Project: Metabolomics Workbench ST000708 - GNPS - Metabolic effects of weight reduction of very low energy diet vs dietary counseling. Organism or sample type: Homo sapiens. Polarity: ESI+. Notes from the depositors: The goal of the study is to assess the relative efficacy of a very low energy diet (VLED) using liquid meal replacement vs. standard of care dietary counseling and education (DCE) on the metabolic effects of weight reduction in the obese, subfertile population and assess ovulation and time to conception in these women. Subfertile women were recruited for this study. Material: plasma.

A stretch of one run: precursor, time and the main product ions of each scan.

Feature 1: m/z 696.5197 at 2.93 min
abundant (>33%): 309.2809, 696.5259. less abundant (8-33%): 581.5305, 581.5504, 679.4059, 679.5135. low abundance (<8%): 100.1133, 133.0841, 579.5215, 636.1592, 636.1835, 660.1638, 679.4376, 679.4563.

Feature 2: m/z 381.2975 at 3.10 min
abundant (>33%): 381.2968. less abundant (8-33%): 172.9422, 214.9896, 260.9558. low abundance (<8%): 102.1263, 154.9317, 156.9332, 158.9055, 172.9780, 200.9726, 214.9193, 214.9538, 215.0255, 216.9310, 216.9503, 216.9841, 232.9994, 240.9873, 252.0432, 258.9841, 260.9232, 261.0232, 276.9797, 278.9587, 280.0926, 280.1268, 280.1646, 296.1534, 298.9471, 320.9742, 321.0058, 321.2276, 339.1572, 346.2471, 363.3093, 364.3113.

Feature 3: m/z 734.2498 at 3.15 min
abundant (>33%): 616.1769. less abundant (8-33%): 638.1552, 674.2278. low abundance (<8%): 557.1644, 674.1041, 674.1738, 674.2006, 674.5266.

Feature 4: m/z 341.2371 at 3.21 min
abundant (>33%): 323.2233, 323.2343. less abundant (8-33%): 152.0599, 228.0899, 229.0426, 247.0496, 281.1650, 341.2345. low abundance (<8%): 144.0991, 166.0698, 175.0183, 181.0625.

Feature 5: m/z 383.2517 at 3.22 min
abundant (>33%): 323.2240. less abundant (8-33%): 383.2510.

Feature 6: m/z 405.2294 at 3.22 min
abundant (>33%): 405.2301. less abundant (8-33%): 323.2267, 345.2146, 364.2571. low abundance (<8%): 327.2927.

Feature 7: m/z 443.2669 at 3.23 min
abundant (>33%): 309.2081, 323.2247, 443.2673. less abundant (8-33%): 383.2458. low abundance (<8%): 341.2345, 383.2760.

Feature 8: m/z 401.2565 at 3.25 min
abundant (>33%): 323.2251, 341.0923, 343.2218, 383.2438. less abundant (8-33%): 88.1150. low abundance (<8%): 383.3339.

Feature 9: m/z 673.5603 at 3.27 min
abundant (>33%): 329.2408, 613.5093. less abundant (8-33%): 367.2769, 389.2614. low abundance (<8%): 631.5032.

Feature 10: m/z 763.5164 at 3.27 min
abundant (>33%): 616.1736, 763.5131. less abundant (8-33%): 309.2077, 616.2101. low abundance (<8%): 405.1801, 629.4393, 667.5304, 678.4379, 703.3001, 703.4348, 703.4985, 705.4446, 705.4952, 722.4243, 727.5328.

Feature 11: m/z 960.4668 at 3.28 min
abundant (>33%): 616.1716. less abundant (8-33%): 617.1667, 618.1912, 675.2325. low abundance (<8%): 614.2279, 676.2324.

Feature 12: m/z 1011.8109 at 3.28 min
abundant (>33%): 667.5121, 1011.8054. less abundant (8-33%): 667.5377, 727.4485, 951.6810, 951.7413, 951.7899. low abundance (<8%): 929.7261.

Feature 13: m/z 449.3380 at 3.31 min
abundant (>33%): 59.0625, 449.3400. less abundant (8-33%): 389.2491. low abundance (<8%): 85.1103, 389.2906, 393.0536.

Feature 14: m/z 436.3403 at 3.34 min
abundant (>33%): 149.0213, 271.9745, 391.2879, 436.3386. less abundant (8-33%): 167.0338, 419.3101. low abundance (<8%): 88.1132, 169.9101, 213.9297, 261.1345, 279.1492, 315.9628, 419.3512, 419.3685.

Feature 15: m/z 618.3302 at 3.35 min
abundant (>33%): 618.3302. less abundant (8-33%): 559.1669. low abundance (<8%): 499.1506, 500.1604, 545.1689, 558.1562.

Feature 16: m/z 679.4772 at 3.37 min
abundant (>33%): 619.1759, 679.4708. less abundant (8-33%): 100.1126, 184.0741, 618.1894. low abundance (<8%): 100.1264, 557.2489, 661.2101.

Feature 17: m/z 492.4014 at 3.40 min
abundant (>33%): 102.1285, 363.1731, 475.2940, 492.4015. less abundant (8-33%): 251.0453, 307.1066, 419.2301. low abundance (<8%): 100.1135, 391.2829.

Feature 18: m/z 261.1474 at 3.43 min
abundant (>33%): 98.9751. less abundant (8-33%): 99.9795, 140.0041, 141.0062, 141.0368, 158.9948, 159.0314, 159.9953, 160.0312, 201.0657, 208.1936. low abundance (<8%): 54.9899, 140.9501, 140.9632, 140.9972, 143.0584, 158.9202, 159.0492, 178.0566, 201.0228, 218.9412, 261.1454.

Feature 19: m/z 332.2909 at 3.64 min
abundant (>33%): 332.2894. less abundant (8-33%): 98.9829, 149.0583, 223.0622, 271.9385, 315.1911, 315.2502. low abundance (<8%): 67.0542, 81.0422, 81.0702, 91.0577, 100.0424, 109.1044, 149.0212, 150.0276, 151.0274, 171.1061, 178.0200, 205.0860, 206.0889, 206.1075, 207.0311, 207.0894, 212.0627, 271.9284, 297.1764, 315.1484.

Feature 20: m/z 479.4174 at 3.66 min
abundant (>33%): 88.1134. less abundant (8-33%): 89.1164. low abundance (<8%): 419.2386.

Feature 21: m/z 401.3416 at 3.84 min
abundant (>33%): 401.3394. less abundant (8-33%): 88.1124, 341.0929, 383.3241. low abundance (<8%): 55.0590, 89.1146, 97.1032, 147.1173, 149.1377, 172.9382, 174.9729, 175.1111, 176.9274, 225.1613, 236.9333, 236.9809, 257.1960, 280.9309, 281.0045, 296.9524, 318.1558, 340.9517, 341.0179, 341.1779, 365.3068, 384.2704.

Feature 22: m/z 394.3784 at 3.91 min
abundant (>33%): 149.0219, 150.0261, 151.0282, 152.0304. less abundant (8-33%): 59.0646, 71.0846, 72.0901, 114.1403, 168.0416, 169.0360, 170.0443, 195.1309, 281.1556, 282.1682, 311.1306, 352.1909, 394.3835. low abundance (<8%): 57.0723, 84.0847, 88.1135, 100.1086, 121.0439, 133.0844, 169.0568, 169.9121, 195.1134, 280.1628, 305.9765, 310.1855, 311.1636, 334.0204, 334.3133, 359.2550, 377.1599, 377.3170, 377.3408.

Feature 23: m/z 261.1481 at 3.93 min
abundant (>33%): 98.9757. less abundant (8-33%): 99.9793, 139.9998, 140.0109, 140.9626, 141.0047, 141.0395, 157.0190, 159.0015, 159.0331, 159.9984, 160.0395, 201.0966. low abundance (<8%): 54.9866, 89.1157, 138.9996, 139.0070, 156.0638, 159.9045, 160.0111, 160.0280, 200.0561, 200.9105, 200.9305, 201.0565, 201.0660, 201.0835, 220.0587, 244.1587.

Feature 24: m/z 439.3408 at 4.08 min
abundant (>33%): 439.3353. less abundant (8-33%): 214.9488, 315.3192, 319.0076, 351.3264, 398.2844. low abundance (<8%): 71.0869, 88.1087, 88.1193, 97.1016, 123.1120, 127.0691, 133.1034, 137.1306, 157.0300, 179.1364, 239.1522, 240.1562, 258.9511, 317.3120, 318.9660, 318.9803, 333.3182, 361.3088, 378.9976, 379.0402, 395.3565.

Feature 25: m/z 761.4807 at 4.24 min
abundant (>33%): 219.1743, 761.4810. less abundant (8-33%): 614.1804. low abundance (<8%): 616.1602, 616.1953, 632.3351, 701.1531, 744.4508.

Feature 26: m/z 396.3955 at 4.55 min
abundant (>33%): 59.0623, 338.3401, 396.3954. low abundance (<8%): 303.3094, 321.3129.

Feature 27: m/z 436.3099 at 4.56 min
abundant (>33%): 376.2881, 436.3111. less abundant (8-33%): 149.0222, 391.2848. low abundance (<8%): 167.0360, 224.1366, 279.1563, 338.2253, 374.2748, 380.2841.

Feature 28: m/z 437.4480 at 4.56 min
abundant (>33%): 100.1130, 377.2935, 437.4496. less abundant (8-33%): 83.0867, 149.0221, 392.2868. low abundance (<8%): 88.1141, 375.2656, 376.2888, 391.3018, 420.3190.

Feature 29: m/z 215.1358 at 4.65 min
abundant (>33%): 113.9507, 154.9764. less abundant (8-33%): 69.9622, 131.0794, 131.9603, 173.1290. low abundance (<8%): 54.9412, 71.9433, 89.0338, 112.9213, 113.0410, 155.9933, 156.0900, 170.0901, 173.0958, 174.0092, 198.1338.

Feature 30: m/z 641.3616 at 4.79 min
abundant (>33%): 624.3196. less abundant (8-33%): 511.1891, 512.1902, 568.2554. low abundance (<8%): 455.1299, 567.2518, 623.3162.
